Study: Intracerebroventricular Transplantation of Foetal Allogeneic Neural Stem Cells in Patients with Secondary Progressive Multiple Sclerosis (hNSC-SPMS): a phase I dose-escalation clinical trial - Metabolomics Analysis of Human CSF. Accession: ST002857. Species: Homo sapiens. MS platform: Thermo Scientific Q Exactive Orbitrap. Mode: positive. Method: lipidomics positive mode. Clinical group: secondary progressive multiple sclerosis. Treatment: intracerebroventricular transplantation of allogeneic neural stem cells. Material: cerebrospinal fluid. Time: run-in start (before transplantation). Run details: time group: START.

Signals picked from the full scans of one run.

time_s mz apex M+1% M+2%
8 329.1268 1.7e4 - -
11 195.1228 2.5e5 - -
12 263.0737 2.9e5 - -
13 294.8163 3.2e5 - -
13 444.7879 3.0e5 - -
13 584.7498 2.8e5 - -
13 502.7468 2.7e5 - -
13 460.8197 2.6e5 - -
13 442.7912 2.6e5 - -
13 385.9190 2.5e5 - -
13 518.8042 2.4e5 - -
14 540.8513 2.1e5 - -
14 298.8103 1.9e5 - -
14 478.7024 1.9e5 - -
14 500.7496 1.5e5 - -
16 316.9386 2.8e5 - -
16 338.9206 2.7e5 - -
16 164.9205 2.0e5 - -
17 564.7830 3.2e5 - -
17 310.8757 3.2e5 - -
17 622.7416 3.1e5 - -
17 680.7001 3.1e5 - -
17 780.7559 2.9e5 - -
17 250.9201 2.9e5 - -
17 412.7561 2.6e5 - -
17 434.8037 2.5e5 - -
17 450.8374 2.5e5 - -
17 332.9231 2.3e5 - -
17 762.7033 2.2e5 - -
17 151.0478 2.1e5 - -
17 494.7597 1.9e5 - -
17 187.0578 1.9e5 - -
17 474.8819 1.8e5 - -
18 349.1834 3.2e5 - -
18 804.8002 3.1e5 - -
18 320.8578 2.9e5 - -
18 487.1095 2.7e5 - -
18 496.9295 2.7e5 - -
18 866.7530 2.6e5 - -
18 231.1203 2.6e5 - -
18 438.9710 2.4e5 - -
18 542.8485 2.3e5 - -
18 458.8225 2.1e5 - -
18 646.7859 2.0e5 - -
18 306.9065 2.0e5 - -
18 970.8037 1.9e5 - -
18 948.7567 1.9e5 - -
18 378.8423 1.8e5 - -
18 600.8068 1.7e5 - -
18 165.0136 1.6e5 - -
18 446.7855 1.6e5 - -
19 524.7941 3.1e5 - -
19 608.7943 3.1e5 - -
19 400.8898 3.1e5 - -
19 692.8775 3.0e5 - -
19 552.9158 3.0e5 - -
19 207.0144 2.9e5 - -
19 482.9134 2.8e5 - -
19 312.9881 2.8e5 - -
19 606.7969 2.7e5 - -
19 934.8918 2.7e5 - -
19 912.8444 2.6e5 - -
19 588.9611 2.5e5 - -
19 774.8802 2.4e5 - -
19 413.0051 2.4e5 - -
19 520.9738 2.4e5 - -
19 832.8393 2.3e5 - -
19 910.8478 2.2e5 - -
19 748.7569 2.2e5 - -
19 482.8672 2.2e5 - -
19 162.0502 2.1e5 - -
19 402.8866 2.0e5 - -
19 149.0185 2.0e5 - -
19 152.0221 1.9e5 - -
19 404.8580 1.8e5 - -
19 270.9808 1.8e5 - -
19 286.9433 1.7e5 - -
19 412.0937 1.5e5 - -
20 389.0407 3.2e5 - -
20 936.8895 3.1e5 - -
20 564.8956 3.0e5 - -
20 307.0387 2.8e5 - -
20 854.8036 2.7e5 - -
20 355.0825 2.6e5 - -
20 688.7999 2.5e5 - -
20 386.8294 2.5e5 - -
20 566.8930 2.5e5 - -
20 634.9193 2.3e5 - -
20 495.0080 2.3e5 - -
20 554.9992 2.2e5 - -
20 627.0215 2.2e5 - -
20 484.8640 2.0e5 - -
20 470.8296 1.9e5 - -
20 610.7914 1.7e5 - -
20 342.9309 1.6e5 - -
22 633.1497 3.2e5 58 -
22 508.9348 3.2e5 - -
22 694.9840 3.1e5 - -
22 254.9827 3.1e5 - -
22 762.9316 3.1e5 - -
